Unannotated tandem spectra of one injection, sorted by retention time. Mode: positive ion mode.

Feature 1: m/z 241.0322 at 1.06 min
57.918 4
106.998 5
133.086 4
134.986 6
144.984 5
145.063 4
149.101 4
151.078 4
161.885 4
161.967 4
162.088 5
162.972 100
163.977 11
180.985 27
195.905 4
198.994 6
200.043 5
203.060 5

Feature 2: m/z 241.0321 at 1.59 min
101.936 7
105.068 7
130.077 7
133.109 6
161.951 7
162.972 100
163.976 8
164.966 8
165.094 5
169.120 5
176.906 8
180.984 14
181.984 6
182.971 7
192.953 9
204.001 7
224.158 6
224.930 6

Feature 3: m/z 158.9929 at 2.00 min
97.967 21
97.993 67
98.994 27
106.999 100
107.996 23
109.000 10
110.033 9
116.003 88
117.003 9
118.090 10
125.014 10
129.982 9
136.999 42
139.039 9
145.961 9
146.006 67
147.007 20
147.999 11

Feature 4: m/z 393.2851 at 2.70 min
149.024 100
150.030 62
196.035 51
207.938 53
216.806 59
218.047 59
242.982 52
254.900 63
264.093 52
278.076 52
293.206 49
308.072 60
313.080 51
324.116 59
350.093 62
351.871 70
359.154 56
365.917 64

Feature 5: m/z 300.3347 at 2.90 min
129.080 50
134.986 55
140.152 57
159.124 46
162.973 54
179.013 53
187.154 49
209.153 63
229.055 56
245.080 47
254.030 75
263.732 45
264.229 60
268.183 49
271.980 48
298.139 100
298.168 57
298.231 73

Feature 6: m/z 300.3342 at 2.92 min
140.140 59
141.017 66
154.979 59
162.974 62
181.021 64
200.136 71
211.066 68
213.127 64
222.118 59
229.071 94
231.041 89
235.180 68
240.986 100
254.055 60
257.134 62
257.243 71
279.085 79
285.690 65

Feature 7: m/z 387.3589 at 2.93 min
114.126 100
136.972 34
154.982 34
197.132 43
237.967 38
255.135 36
258.109 35
267.194 34
288.140 35
301.150 34
308.976 58
312.109 34
328.144 36
363.428 36
369.141 56
371.055 43
381.146 34
385.156 50

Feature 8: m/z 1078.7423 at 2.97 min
231.150 10
270.146 11
272.158 25
273.163 13
295.176 20
322.196 14
349.185 15
350.192 11
369.211 100
370.210 33
371.216 15
559.177 10
683.341 11
710.326 15
711.326 11
717.398 14
779.368 13
808.377 10

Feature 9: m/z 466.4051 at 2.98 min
131.080 13
158.083 15
190.091 15
199.146 17
209.133 16
218.059 13
277.111 13
318.207 14
319.244 21
337.249 18
338.253 18
412.284 100
413.287 52
430.293 65
431.297 36
448.298 27
449.305 15
464.174 18

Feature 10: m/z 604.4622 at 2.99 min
179.088 57
225.109 83
283.083 76
321.681 59
323.848 57
326.280 66
327.169 61
369.703 62
374.159 60
388.176 76
406.734 63
417.757 70
472.661 57
506.287 100
541.328 62
572.865 67
601.818 70
602.228 59

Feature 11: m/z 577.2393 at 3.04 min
196.042 4
205.079 4
236.032 4
278.044 11
279.047 5
334.074 4
376.081 22
378.094 11
407.032 8
427.187 5
435.013 4
448.139 100
449.143 30
450.141 5
505.068 8
533.138 4
559.127 5
567.248 5

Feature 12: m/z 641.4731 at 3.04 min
176.039 7
191.069 7
230.156 8
355.231 7
358.189 8
379.214 8
395.202 38
396.206 12
402.243 7
413.211 10
469.178 8
577.336 8
579.223 11
579.352 100
580.353 58
581.350 8
597.360 35
598.368 12

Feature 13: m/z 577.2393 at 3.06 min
136.975 7
169.101 7
278.044 17
282.081 5
296.174 5
297.055 6
334.071 7
355.190 6
376.080 16
406.125 7
407.028 6
448.137 100
449.144 19
450.135 12
504.263 7
505.062 5
507.075 6
533.133 6

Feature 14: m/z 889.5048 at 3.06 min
242.102 15
355.220 14
406.126 29
412.281 15
466.310 18
467.235 14
509.762 14
514.238 12
577.122 22
614.277 12
614.316 14
683.986 13
729.277 14
785.328 14
829.310 100
830.313 37
831.315 25
878.375 13

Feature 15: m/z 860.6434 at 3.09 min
250.109 16
281.148 19
282.133 21
425.204 100
426.207 19
443.213 29
515.279 19
522.253 18
540.268 43
558.279 52
559.286 19
624.331 16
624.828 16
626.327 19
719.362 100
720.360 40
721.363 19
856.334 16

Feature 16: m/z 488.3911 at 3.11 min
153.041 17
156.034 19
181.121 18
200.142 18
205.156 17
211.144 18
256.074 17
350.171 17
396.426 19
415.873 20
426.259 20
465.728 17
466.098 18
470.286 36
471.299 18
480.693 18
486.188 26
486.283 100

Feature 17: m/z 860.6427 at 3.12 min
280.114 30
282.130 37
423.190 26
425.204 100
426.239 35
427.173 26
443.215 64
444.215 42
488.293 27
522.256 44
540.266 43
541.267 30
558.279 66
559.274 34
719.363 94
720.368 48
816.447 24
858.453 26

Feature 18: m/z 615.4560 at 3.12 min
215.144 18
293.101 18
342.183 18
410.147 18
428.707 17
463.232 18
505.253 17
507.743 17
521.807 17
549.330 25
559.207 20
583.341 70
583.843 100
584.342 33
585.330 28
604.338 21
604.839 21
613.259 21

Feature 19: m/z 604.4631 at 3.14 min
153.103 42
181.098 37
199.103 89
227.099 77
245.089 35
266.245 36
411.282 32
412.216 60
440.217 58
465.791 37
497.795 62
498.293 36
501.331 43
572.345 37
590.351 41
595.835 100
596.332 60
597.335 40

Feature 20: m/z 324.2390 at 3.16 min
139.042 42
165.106 40
171.118 75
173.060 43
207.092 59
224.124 40
236.099 41
242.175 86
244.094 61
248.976 74
251.124 43
264.154 100
275.163 46
279.113 70
285.273 78
293.172 44
306.191 51
307.214 52

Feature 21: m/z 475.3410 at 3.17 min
165.022 54
166.087 45
185.095 44
196.039 100
200.032 63
209.139 46
212.117 45
214.053 68
221.120 56
243.047 46
253.054 50
275.127 44
343.124 48
420.987 45
432.026 45
458.208 46
458.281 51
473.241 62

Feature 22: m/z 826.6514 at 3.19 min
123.046 20
134.095 35
357.147 20
375.933 21
384.000 25
403.215 25
407.268 21
425.204 100
426.203 55
436.276 34
443.217 46
515.254 25
522.250 35
558.280 44
559.279 25
671.367 21
672.370 21
819.259 21

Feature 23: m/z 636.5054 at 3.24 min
210.151 13
224.167 13
255.080 100
256.087 12
278.195 10
285.125 11
349.147 12
368.170 16
382.185 30
384.191 14
395.166 14
395.209 11
398.222 11
495.274 15
575.321 26
576.325 13
577.335 22
593.325 13

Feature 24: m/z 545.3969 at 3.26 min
144.030 28
203.050 38
214.936 38
237.113 29
251.083 27
310.256 28
320.248 32
331.094 47
333.081 31
352.222 27
450.130 27
471.219 100
472.224 39
499.258 27
501.600 34
513.255 27
542.270 51
543.297 38

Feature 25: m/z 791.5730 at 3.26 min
123.077 20
164.104 100
165.111 35
224.124 25
251.106 17
277.187 31
306.169 17
308.125 17
321.082 23
326.190 19
354.171 20
372.172 41
378.245 18
392.142 19
487.245 59
488.240 28
712.878 18
788.510 18

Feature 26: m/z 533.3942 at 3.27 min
163.072 58
183.096 53
197.110 50
241.141 100
263.069 49
279.112 50
313.155 48
329.148 80
354.680 53
355.239 60
359.159 70
373.181 82
373.274 51
408.039 47
416.207 51
417.217 76
431.947 52
438.227 55

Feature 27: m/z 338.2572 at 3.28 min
95.049 19
95.083 16
113.095 20
130.086 21
140.126 16
177.163 19
186.150 27
212.082 18
220.130 16
225.814 17
256.191 41
257.196 19
258.280 19
258.983 17
267.071 20
278.172 100
279.178 18
287.132 21

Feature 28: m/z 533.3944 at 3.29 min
127.029 59
157.100 50
203.148 57
258.052 48
265.136 50
285.167 71
290.188 62
301.058 49
303.171 82
319.145 50
329.153 76
359.167 84
373.179 100
373.224 73
417.202 70
443.652 73
491.219 57
498.183 50

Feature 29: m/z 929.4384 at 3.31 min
410.082 18
529.361 14
561.339 13
581.074 26
651.347 13
762.210 15
789.271 15
833.265 100
834.258 55
835.259 79
836.258 29
837.269 13
871.240 20
893.284 62
894.289 14
895.280 31
896.289 21
925.315 14

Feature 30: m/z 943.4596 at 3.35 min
131.069 8
131.085 10
184.033 8
489.035 8
595.095 16
805.279 9
847.279 100
848.282 47
849.275 27
850.279 12
883.259 12
884.250 8
885.251 13
886.236 9
907.301 26
908.308 12
909.301 22
939.335 12

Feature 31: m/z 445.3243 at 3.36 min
151.090 32
191.151 31
196.043 86
203.032 37
214.050 100
275.090 35
279.162 40
285.161 42
295.100 32
297.219 32
313.102 41
349.128 59
350.132 47
370.268 34
386.274 41
388.283 67
428.276 39
443.668 33

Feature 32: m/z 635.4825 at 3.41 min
117.926 51
146.161 47
204.047 50
224.086 78
227.058 59
255.005 79
285.084 69
286.075 74
343.090 60
364.059 54
380.058 76
383.986 59
399.016 51
417.095 100
423.121 54
475.104 76
505.444 53
572.148 96

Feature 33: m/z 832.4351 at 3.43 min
115.047 10
122.054 11
175.032 10
198.963 11
391.993 19
392.993 15
436.136 11
515.414 11
526.531 11
562.934 16
728.050 24
729.037 21
772.014 100
773.016 21
774.008 26
775.016 16
829.255 11
830.207 12

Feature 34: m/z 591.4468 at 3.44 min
134.061 46
150.042 42
173.085 69
197.054 42
203.008 43
225.003 58
241.064 65
299.090 66
315.042 58
373.057 63
394.980 44
413.472 45
417.075 100
418.074 44
431.011 45
455.009 42
514.005 44
556.095 42

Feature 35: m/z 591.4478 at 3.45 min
181.989 41
201.037 46
241.067 77
252.966 50
285.082 42
299.083 49
305.096 55
324.947 47
343.096 78
359.054 51
373.061 100
374.064 73
417.077 53
431.090 55
524.000 42
559.488 50
561.028 46
589.148 62

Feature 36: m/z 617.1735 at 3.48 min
196.009 25
210.111 17
237.034 41
263.999 24
328.123 31
342.133 25
343.131 17
393.985 26
395.981 16
418.122 14
452.018 100
453.027 20
454.021 40
472.066 16
580.989 84
581.982 49
582.983 30
583.985 15

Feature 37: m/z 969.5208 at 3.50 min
190.013 20
196.044 29
214.048 24
224.071 58
225.072 22
228.067 17
242.084 37
313.212 17
362.052 17
516.241 17
529.072 16
545.163 20
758.272 19
875.299 37
876.311 21
877.256 19
931.363 21
967.329 100

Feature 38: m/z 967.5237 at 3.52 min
140.106 21
156.103 20
172.003 18
190.017 28
196.044 34
214.052 31
224.073 100
242.083 53
243.082 22
254.195 21
331.221 21
357.114 24
378.077 24
502.223 34
577.189 16
875.301 18
931.367 19
934.344 21

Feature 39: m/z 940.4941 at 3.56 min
170.116 26
196.042 26
214.049 24
249.192 15
327.223 18
385.055 25
485.041 24
556.103 15
557.102 24
639.330 17
668.152 16
742.214 16
773.220 16
847.272 47
901.318 16
936.309 62
937.305 100
938.304 77

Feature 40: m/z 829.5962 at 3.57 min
296.181 21
373.235 20
392.110 20
392.194 23
395.193 25
413.199 34
425.208 54
443.216 26
492.279 24
513.222 22
535.276 66
553.286 26
668.366 30
772.255 66
773.250 62
785.413 23
826.486 100
827.498 80

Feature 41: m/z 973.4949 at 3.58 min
196.040 28
214.052 16
224.071 45
242.083 37
503.231 18
692.276 24
875.309 70
876.312 65
877.312 44
878.309 35
879.316 19
911.289 19
913.289 18
914.275 17
937.318 21
969.337 84
970.334 37
971.317 100

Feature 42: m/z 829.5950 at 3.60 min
395.197 43
404.213 32
405.217 41
413.208 57
431.211 32
461.263 33
491.281 34
535.275 79
536.280 36
553.283 57
606.324 35
623.499 34
668.352 48
669.350 47
773.260 46
785.415 51
826.491 100
827.494 37

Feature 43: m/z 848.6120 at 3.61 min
163.110 32
280.160 31
299.134 31
330.047 30
333.011 30
352.218 31
392.199 39
465.032 32
492.279 41
535.273 100
553.292 37
668.353 34
785.416 42
786.382 31
804.422 40
829.402 33
830.423 37
831.469 31

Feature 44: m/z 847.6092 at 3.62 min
159.092 33
277.144 34
284.155 39
407.179 36
410.211 59
419.303 38
535.276 100
536.276 82
549.740 33
550.319 38
553.285 91
624.320 36
651.330 41
730.627 35
785.410 54
829.433 45
844.476 70
845.392 56

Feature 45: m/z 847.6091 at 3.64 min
134.095 63
320.159 44
325.095 45
392.201 69
406.125 55
535.276 45
553.293 96
554.294 52
585.778 43
633.353 62
668.343 61
716.235 43
786.268 69
829.428 100
830.431 53
841.867 47
843.469 58
844.471 61

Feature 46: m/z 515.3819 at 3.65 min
143.081 69
159.077 74
159.127 66
164.958 75
165.022 79
165.129 71
173.134 60
212.082 69
213.096 87
243.110 71
259.076 71
263.060 79
292.941 68
294.175 100
397.072 75
435.254 74
455.377 79
499.259 62

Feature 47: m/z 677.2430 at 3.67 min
211.039 9
212.001 13
251.114 9
264.066 27
295.155 14
321.192 9
380.068 16
383.657 10
400.060 18
452.125 100
453.128 33
454.126 52
455.133 10
456.117 11
581.111 12
583.120 12
641.138 42
643.143 13

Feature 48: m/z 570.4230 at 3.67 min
111.079 25
158.966 33
166.105 25
211.196 25
230.116 28
233.841 32
248.124 25
295.090 24
309.150 25
314.233 36
367.136 26
379.118 26
383.111 28
428.237 25
456.249 100
457.246 51
492.178 27
496.346 25

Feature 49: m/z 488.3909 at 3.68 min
107.122 37
154.997 32
157.096 32
166.128 32
172.006 38
178.998 32
195.078 33
210.047 31
213.136 37
214.047 56
224.023 34
224.068 73
239.176 34
242.085 100
295.220 34
428.282 43
429.279 32
485.287 57

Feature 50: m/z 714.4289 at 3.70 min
122.096 97
149.093 80
173.018 93
203.140 84
226.095 85
226.940 77
264.961 100
307.106 87
310.070 82
350.264 84
351.215 85
403.207 82
483.187 87
496.151 80
531.222 79
580.290 77
633.072 77
681.075 87

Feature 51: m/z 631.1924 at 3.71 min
278.045 6
328.179 5
352.033 5
394.050 17
407.033 5
426.087 5
466.105 62
467.109 15
468.103 16
469.107 10
523.040 5
525.034 5
551.109 6
559.117 4
595.095 100
596.096 23
597.093 48
598.094 19

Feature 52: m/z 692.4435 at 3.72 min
95.068 10
134.096 24
142.164 9
160.029 8
186.927 9
188.103 14
222.106 16
232.095 100
233.098 22
282.127 14
308.124 13
329.076 8
388.196 10
412.182 12
461.220 47
462.223 16
463.218 17
651.210 9

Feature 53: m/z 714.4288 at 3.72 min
150.065 85
260.006 85
283.063 70
285.146 73
291.940 83
333.208 79
334.051 86
357.181 73
373.209 73
394.127 82
400.744 70
418.110 71
453.069 74
483.192 100
533.794 70
562.996 74
711.439 88
712.461 76

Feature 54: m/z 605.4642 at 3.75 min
135.100 10
138.004 19
142.945 11
153.995 25
172.007 33
180.035 11
190.013 16
196.041 100
197.043 17
214.052 48
238.057 11
255.161 11
312.993 17
367.040 27
385.051 39
477.709 11
573.106 17
591.073 13

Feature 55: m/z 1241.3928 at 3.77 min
363.121 2
415.063 2
588.748 2
595.092 62
596.093 14
597.088 25
598.090 10
599.088 6
631.069 100
632.072 34
632.385 4
633.066 81
633.161 3
634.070 35
635.067 21
636.065 7
637.060 5
637.390 4

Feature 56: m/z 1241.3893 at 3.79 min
428.946 3
595.094 45
596.098 14
597.089 27
598.090 8
631.069 100
632.072 33
632.390 4
633.065 77
633.145 3
633.385 4
634.067 32
635.065 14
635.532 3
636.069 6
637.042 3
647.039 5
1028.405 3

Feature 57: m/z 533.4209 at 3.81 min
64.019 22
131.089 17
155.106 17
213.083 25
251.124 18
279.129 26
293.206 19
297.134 26
307.176 18
312.106 19
342.214 18
387.706 18
404.198 25
406.221 100
407.224 22
461.204 19
530.314 21
531.307 44

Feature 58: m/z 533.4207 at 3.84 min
98.020 8
143.093 9
166.059 9
211.065 16
212.042 9
235.143 7
268.152 10
277.141 7
299.155 7
303.168 9
388.208 10
404.199 10
406.219 100
407.225 35
464.085 9
530.312 21
531.305 33
531.363 11

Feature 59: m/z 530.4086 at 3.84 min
100.110 10
144.133 6
226.113 6
252.199 7
259.169 6
265.097 7
373.209 7
391.219 6
395.230 6
399.244 6
404.200 8
406.219 100
407.219 16
449.211 8
467.741 7
468.269 10
469.274 6
528.296 46

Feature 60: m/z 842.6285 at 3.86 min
229.077 44
248.165 64
405.231 89
509.313 60
530.300 100
531.300 61
532.310 44
548.314 90
549.314 58
566.319 48
567.305 47
583.324 44
645.358 80
646.360 47
664.370 47
681.377 75
682.383 45
824.454 49

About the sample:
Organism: Cyanobacteria
Instrument: maXis
Preparation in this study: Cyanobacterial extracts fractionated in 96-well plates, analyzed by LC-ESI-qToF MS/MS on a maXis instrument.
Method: LC-ESI-qToF MS/MS, maXis
Dataset: Cyanobacteria
Accession: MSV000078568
